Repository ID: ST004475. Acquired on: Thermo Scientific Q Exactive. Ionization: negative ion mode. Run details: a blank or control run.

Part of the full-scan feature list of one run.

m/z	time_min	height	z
327.486	2.43	8.4e4	-
94.991	2.43	8.4e4	-
460.992	2.43	8.4e4	-
355.985	2.43	8.1e4	-
354.986	2.43	8.0e4	-
200.931	2.43	6.2e4	-
146.967	2.43	5.9e4	-
357.982	2.43	5.2e4	-
407.989	2.43	3.4e4	-
171.004	2.43	3.2e4	-
358.980	2.43	3.2e4	-
517.989	2.43	2.9e4	-
349.996	2.43	2.7e4	-
348.998	2.43	2.6e4	-
458.995	2.43	2.3e4	-
185.996	2.43	2.2e4	-
226.005	2.43	2.1e4	-
180.947	2.43	2.0e4	-
488.492	2.43	2.0e4	-
513.995	2.43	1.9e4	-
108.920	2.44	1.3e5	-
462.989	2.44	1.3e5	1
199.970	2.44	1.2e5	-
91.967	2.44	9.0e4	-
183.999	2.44	5.6e4	-
198.934	2.44	5.2e4	-
299.986	2.44	5.2e4	-
332.478	2.44	4.1e4	-
163.988	2.44	3.9e4	-
96.988	2.44	3.8e4	-
178.950	2.44	3.8e4	-
305.977	2.44	3.7e4	-
466.983	2.44	3.6e4	-
169.007	2.44	3.3e4	-
92.957	2.44	3.3e4	-
176.952	2.44	3.1e4	-
489.491	2.44	2.6e4	-
382.486	2.44	2.5e4	-
239.000	2.44	2.4e4	-
411.983	2.44	2.4e4	-
491.488	2.44	2.3e4	-
383.485	2.44	2.3e4	-
94.955	2.44	2.2e4	-
437.486	2.44	2.2e4	-
497.659	2.44	2.2e4	-
435.489	2.44	2.1e4	-
116.004	2.45	9.0e4	-
237.003	2.45	4.1e4	-
500.321	2.45	2.4e4	-
250.976	2.46	7.6e4	-
246.982	2.46	6.8e4	-
118.001	2.46	5.7e4	-
202.929	2.46	2.7e4	-
499.656	2.46	2.7e4	-
353.987	2.46	2.5e4	-
302.981	2.46	2.4e4	-
106.923	2.47	1.2e5	-
301.983	2.47	1.2e5	-
144.870	2.47	1.1e5	-
110.917	2.47	3.9e4	-
461.991	2.47	3.5e4	-
515.992	2.47	3.0e4	-
222.010	2.47	2.9e4	-
498.991	2.47	2.7e4	-
252.974	2.47	2.5e4	-
490.489	2.47	2.3e4	-
381.488	2.47	1.9e4	-
326.487	2.47	1.9e4	-
94.955	2.48	1.9e4	-
98.984	2.48	1.9e4	-
146.867	2.50	1.1e5	-
168.914	2.50	6.0e4	-
110.899	2.50	6.0e4	-
141.071	2.50	3.3e4	-
252.001	2.52	3.9e4	-
367.243	2.52	2.8e4	-
170.911	2.53	3.7e4	-
92.900	2.53	3.2e4	-
218.965	2.54	7.7e4	-
173.004	2.54	4.8e4	-
176.981	2.55	2.2e4	-
192.959	2.56	1.6e5	-
167.837	2.56	1.4e5	-
194.956	2.56	4.8e4	-
200.961	2.56	4.7e4	-
217.035	2.56	3.1e4	-
175.020	2.56	2.9e4	-
204.942	2.56	2.9e4	-
129.021	2.56	2.0e4	-
175.001	2.56	2.0e4	-
202.958	2.56	2.0e4	-
131.014	2.57	1.4e5	-
149.024	2.57	1.3e5	-
160.935	2.57	1.1e5	-
130.017	2.57	8.7e4	-
148.028	2.57	7.4e4	-
218.993	2.57	6.7e4	-
257.819	2.57	5.8e4	-
132.946	2.57	5.4e4	-
255.822	2.57	4.9e4	-
